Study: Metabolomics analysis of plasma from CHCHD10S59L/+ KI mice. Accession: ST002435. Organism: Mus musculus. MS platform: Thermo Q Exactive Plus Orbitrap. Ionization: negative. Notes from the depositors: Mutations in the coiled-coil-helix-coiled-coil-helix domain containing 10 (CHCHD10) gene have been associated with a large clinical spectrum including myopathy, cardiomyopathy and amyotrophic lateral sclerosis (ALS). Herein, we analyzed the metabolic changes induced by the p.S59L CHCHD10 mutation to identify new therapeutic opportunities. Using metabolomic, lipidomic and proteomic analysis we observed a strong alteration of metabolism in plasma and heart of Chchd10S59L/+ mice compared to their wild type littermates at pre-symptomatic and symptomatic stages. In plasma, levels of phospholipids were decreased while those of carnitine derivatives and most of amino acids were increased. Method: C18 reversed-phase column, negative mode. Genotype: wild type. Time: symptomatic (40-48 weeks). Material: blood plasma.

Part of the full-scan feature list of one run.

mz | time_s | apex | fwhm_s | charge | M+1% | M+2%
118.926 | 68 | 5.8e5 | 2 | - | - | -
322.768 | 68 | 3.7e5 | 6 | - | - | -
216.853 | 68 | 3.5e5 | 7 | - | - | -
316.707 | 68 | 3.0e5 | 8 | - | - | -
277.770 | 68 | 2.4e5 | 6 | - | - | -
305.919 | 68 | 1.7e5 | 5 | - | - | -
430.586 | 68 | 7.2e5 | 9 | - | - | -
224.827 | 68 | 4.3e5 | 6 | - | - | -
298.734 | 68 | 4.1e5 | 8 | - | - | -
251.822 | 68 | 3.4e5 | 6 | - | - | -
146.045 | 68 | 2.3e5 | 5 | - | - | -
199.899 | 68 | 2.2e5 | 6 | - | - | -
208.824 | 68 | 2.0e5 | 5 | - | - | -
128.880 | 68 | 2.0e5 | 5 | - | - | -
308.886 | 68 | 1.9e5 | 3 | - | - | -
219.845 | 68 | 1.8e5 | 6 | - | - | -
114.933 | 68 | 1.1e6 | 4 | - | - | -
349.961 | 68 | 2.7e5 | 5 | - | - | -
332.797 | 68 | 1.9e5 | 6 | - | - | -
197.902 | 69 | 6.1e5 | 5 | - | - | -
118.932 | 69 | 2.1e5 | 2 | - | - | -
222.830 | 69 | 4.7e5 | 6 | - | - | -
318.705 | 69 | 2.1e5 | 6 | - | - | -
143.034 | 69 | 1.9e5 | 10 | - | - | -
227.894 | 69 | 5.1e5 | 6 | - | - | -
329.963 | 69 | 2.2e5 | 4 | - | - | -
160.024 | 69 | 6.7e5 | 6 | - | - | -
123.901 | 69 | 3.8e5 | 6 | - | - | -
127.872 | 69 | 2.3e5 | 4 | - | - | -
114.933 | 70 | 1.0e6 | 1 | - | - | -
327.966 | 70 | 7.4e5 | 4 | - | - | -
148.043 | 70 | 2.8e5 | 3 | - | - | -
293.742 | 70 | 2.6e5 | 7 | - | - | -
235.926 | 70 | 6.2e5 | 4 | - | - | -
207.931 | 70 | 5.0e5 | 4 | - | - | -
323.964 | 70 | 4.2e5 | 4 | - | - | -
504.837 | 70 | 3.8e5 | 3 | 1 | 20 | 86
471.868 | 70 | 2.7e5 | 3 | - | - | -
337.995 | 70 | 2.6e5 | 2 | - | - | -
301.728 | 70 | 3.3e5 | 8 | - | - | -
94.980 | 70 | 2.5e5 | 5 | - | - | -
488.868 | 70 | 2.2e5 | 3 | - | - | -
271.034 | 70 | 1.8e5 | 5 | - | - | -
401.954 | 71 | 7.2e5 | 4 | 1 | 14 | -
486.871 | 71 | 3.6e5 | 3 | - | - | -
417.928 | 71 | 2.2e5 | 4 | - | - | -
450.894 | 71 | 4.8e5 | 3 | 1 | 22 | 31
460.923 | 71 | 3.4e5 | 2 | - | - | -
473.865 | 71 | 2.2e5 | 4 | - | - | -
255.060 | 71 | 5.0e5 | 4 | - | - | -
451.925 | 71 | 2.8e5 | 6 | - | - | -
288.998 | 71 | 2.7e5 | 5 | - | - | -
331.996 | 71 | 2.7e5 | 11 | - | - | -
441.925 | 71 | 1.8e5 | 6 | - | - | -
116.034 | 71 | 4.3e5 | 5 | - | - | -
724.975 | 71 | 3.5e5 | 5 | - | - | -
710.980 | 71 | 2.4e5 | 4 | - | - | -
271.004 | 71 | 2.3e5 | 9 | - | - | -
403.951 | 71 | 2.2e5 | 3 | - | - | -
233.947 | 72 | 2.9e5 | 2 | - | - | -
234.081 | 72 | 9.4e5 | 9 | - | - | -
223.918 | 72 | 4.5e5 | 3 | - | - | -
522.916 | 72 | 3.0e5 | 2 | - | - | -
314.070 | 72 | 2.4e5 | 5 | - | - | -
72.992 | 72 | 2.0e5 | 2 | - | - | -
178.920 | 72 | 2.0e5 | 3 | - | - | -
381.969 | 72 | 2.0e5 | 4 | - | - | -
532.944 | 72 | 1.9e5 | 3 | - | - | -
333.004 | 72 | 6.4e5 | 9 | 1 | 17 | -
131.009 | 72 | 3.5e5 | 8 | - | - | -
412.991 | 72 | 2.3e5 | 2 | - | - | -
259.872 | 72 | 2.1e5 | 2 | - | - | -
217.883 | 72 | 2.0e5 | 2 | - | - | -
379.972 | 73 | 7.2e5 | 5 | - | - | -
267.945 | 73 | 3.6e5 | 2 | - | - | -
157.061 | 73 | 3.5e5 | 8 | - | - | -
126.904 | 73 | 3.5e5 | 6 | - | - | -
180.920 | 73 | 3.1e5 | 3 | - | - | -
453.922 | 73 | 2.9e5 | 5 | - | - | -
600.063 | 73 | 2.0e5 | 4 | - | - | -
124.893 | 73 | 1.8e5 | 6 | - | - | -
229.972 | 73 | 3.1e5 | 3 | - | - | -
547.151 | 73 | 3.0e5 | 6 | - | - | -
118.932 | 73 | 2.7e5 | 10 | - | - | -
146.982 | 73 | 5.1e5 | 3 | - | - | -
576.971 | 73 | 3.2e5 | 4 | - | - | -
444.922 | 73 | 3.0e5 | 5 | - | - | -
281.055 | 73 | 2.1e5 | 4 | - | - | -
581.089 | 73 | 2.6e5 | 10 | - | - | -
148.979 | 73 | 1.8e5 | 2 | - | - | -
187.001 | 73 | 1.7e5 | 3 | - | - | -
672.063 | 74 | 4.3e5 | 5 | - | - | -
234.915 | 74 | 2.1e5 | 1 | - | - | -
348.007 | 74 | 1.8e5 | 3 | - | - | -
201.038 | 74 | 7.0e5 | 3 | - | - | -
125.000 | 74 | 3.7e5 | 4 | - | - | -
376.021 | 74 | 3.4e5 | 3 | - | - | -
244.972 | 74 | 2.0e5 | 2 | - | - | -
114.933 | 74 | 1.0e6 | 10 | - | - | -
61.987 | 74 | 9.8e5 | 2 | - | - | -
71.012 | 74 | 6.0e5 | 7 | - | - | -
630.992 | 74 | 5.8e5 | 6 | - | - | -
691.003 | 74 | 4.0e5 | 8 | - | - | -
100.925 | 74 | 2.9e5 | 6 | - | - | -
234.976 | 74 | 2.9e5 | 5 | - | - | -
283.995 | 74 | 2.4e5 | 6 | - | - | -
99.007 | 74 | 2.4e5 | 12 | - | - | -
217.012 | 74 | 2.2e5 | 3 | - | - | -
187.977 | 74 | 1.7e5 | 3 | - | - | -
658.069 | 74 | 9.5e5 | 16 | - | - | -
674.041 | 74 | 4.8e5 | 4 | 1 | 23 | -
456.009 | 74 | 2.7e5 | 4 | - | - | -
138.889 | 74 | 2.4e5 | 3 | - | - | -
68.994 | 75 | 8.3e5 | 8 | - | - | -
216.070 | 75 | 7.8e5 | 8 | - | - | -
687.003 | 75 | 6.4e5 | 16 | - | - | -
508.996 | 75 | 3.1e5 | 3 | - | - | -
286.993 | 75 | 2.9e5 | 3 | - | - | -
269.089 | 75 | 2.4e5 | 6 | - | - | -
291.220 | 75 | 2.4e5 | 5 | - | - | -
343.825 | 75 | 2.3e5 | 7 | - | - | -
245.966 | 75 | 2.2e5 | 4 | - | - | -
184.985 | 75 | 2.1e5 | 5 | - | - | -
199.978 | 75 | 2.0e5 | 3 | - | - | -
520.075 | 75 | 1.9e5 | 6 | - | - | -
171.946 | 75 | 1.8e5 | 4 | - | - | -
329.040 | 75 | 9.8e5 | 9 | - | - | -
244.968 | 75 | 6.5e5 | 3 | - | - | -
386.034 | 75 | 3.9e5 | 8 | - | - | -
241.974 | 75 | 3.5e5 | 3 | - | - | -
144.959 | 75 | 2.7e5 | 3 | - | - | -
88.038 | 75 | 2.6e5 | 3 | - | - | -
153.997 | 75 | 2.5e5 | 7 | - | - | -
132.899 | 75 | 1.1e6 | 6 | - | - | -
235.082 | 75 | 2.6e5 | 4 | - | - | -
505.996 | 75 | 2.2e5 | 3 | - | - | -
81.629 | 75 | 2.1e5 | 3 | - | - | -
235.557 | 75 | 2.0e5 | 2 | - | - | -
445.579 | 75 | 2.0e5 | 5 | - | - | -
341.002 | 75 | 2.0e5 | 3 | - | - | -
97.468 | 75 | 1.7e5 | 4 | - | - | -
173.056 | 75 | 3.9e5 | 7 | - | - | -
278.125 | 75 | 3.1e5 | 3 | - | - | -
290.950 | 76 | 4.6e5 | 6 | - | - | -
245.972 | 76 | 2.2e5 | 3 | - | - | -
506.995 | 76 | 2.0e5 | 2 | - | - | -
189.949 | 76 | 1.8e5 | 3 | - | - | -
89.007 | 76 | 1.8e5 | 4 | - | - | -
88.038 | 76 | 3.4e5 | 1 | - | - | -
89.039 | 76 | 2.1e5 | 3 | - | - | -
316.045 | 76 | 1.9e5 | 3 | - | - | -
199.037 | 76 | 1.9e5 | 7 | - | - | -
204.950 | 76 | 1.8e5 | 3 | - | - | -
72.992 | 76 | 3.7e5 | 7 | - | - | -
78.971 | 76 | 2.6e5 | 17 | - | - | -
426.986 | 76 | 2.6e5 | 6 | - | - | -
394.013 | 76 | 2.0e5 | 3 | - | - | -
221.012 | 77 | 6.1e5 | 4 | - | - | -
89.001 | 77 | 3.2e5 | 3 | - | - | -
227.983 | 77 | 1.8e5 | 2 | - | - | -
415.964 | 77 | 2.3e5 | 12 | - | - | -
368.009 | 77 | 2.2e5 | 3 | - | - | -
248.097 | 77 | 1.9e5 | 3 | - | - | -
412.965 | 77 | 1.8e5 | 8 | - | - | -
401.107 | 77 | 3.0e5 | 4 | - | - | -
692.006 | 78 | 4.1e5 | 4 | - | - | -
86.023 | 78 | 1.9e5 | 4 | - | - | -
103.919 | 78 | 1.1e6 | 15 | - | - | -
187.041 | 78 | 9.4e5 | 5 | - | - | -
291.215 | 78 | 7.6e5 | 5 | - | - | -
88.038 | 78 | 3.4e5 | 2 | - | - | -
186.045 | 78 | 3.3e5 | 2 | - | - | -
157.097 | 78 | 3.3e5 | 6 | - | - | -
145.923 | 78 | 2.7e5 | 8 | - | - | -
226.976 | 78 | 2.6e5 | 4 | - | - | -
145.050 | 78 | 2.0e5 | 2 | - | - | -
266.946 | 78 | 7.1e5 | 4 | - | - | -
104.927 | 78 | 5.6e5 | 7 | - | - | -
606.160 | 78 | 5.5e5 | 12 | - | - | -
159.113 | 78 | 4.9e5 | 9 | - | - | -
418.964 | 78 | 3.5e5 | 11 | - | - | -
165.040 | 78 | 2.5e5 | 8 | - | - | -
389.061 | 78 | 4.6e5 | 10 | - | - | -
67.274 | 78 | 1.9e5 | 3 | - | - | -
183.015 | 79 | 6.0e5 | 4 | - | - | -
628.094 | 79 | 2.9e5 | 11 | - | - | -
688.006 | 79 | 2.4e5 | 7 | - | - | -
579.084 | 79 | 4.8e5 | 10 | - | - | -
635.095 | 79 | 3.7e5 | 7 | - | - | -
168.017 | 79 | 1.9e5 | 3 | - | - | -
147.029 | 79 | 3.6e5 | 5 | - | - | -
642.093 | 79 | 2.2e5 | 5 | - | - | -
187.072 | 80 | 3.3e5 | 11 | - | - | -
67.274 | 80 | 1.9e5 | 5 | - | - | -
335.049 | 80 | 2.9e5 | 4 | - | - | -
547.151 | 80 | 2.3e5 | 9 | - | - | -
189.088 | 80 | 1.9e5 | 4 | - | - | -
171.077 | 80 | 1.9e5 | 16 | - | - | -
184.985 | 80 | 1.8e5 | 3 | - | - | -
300.006 | 80 | 8.4e5 | 15 | - | - | -
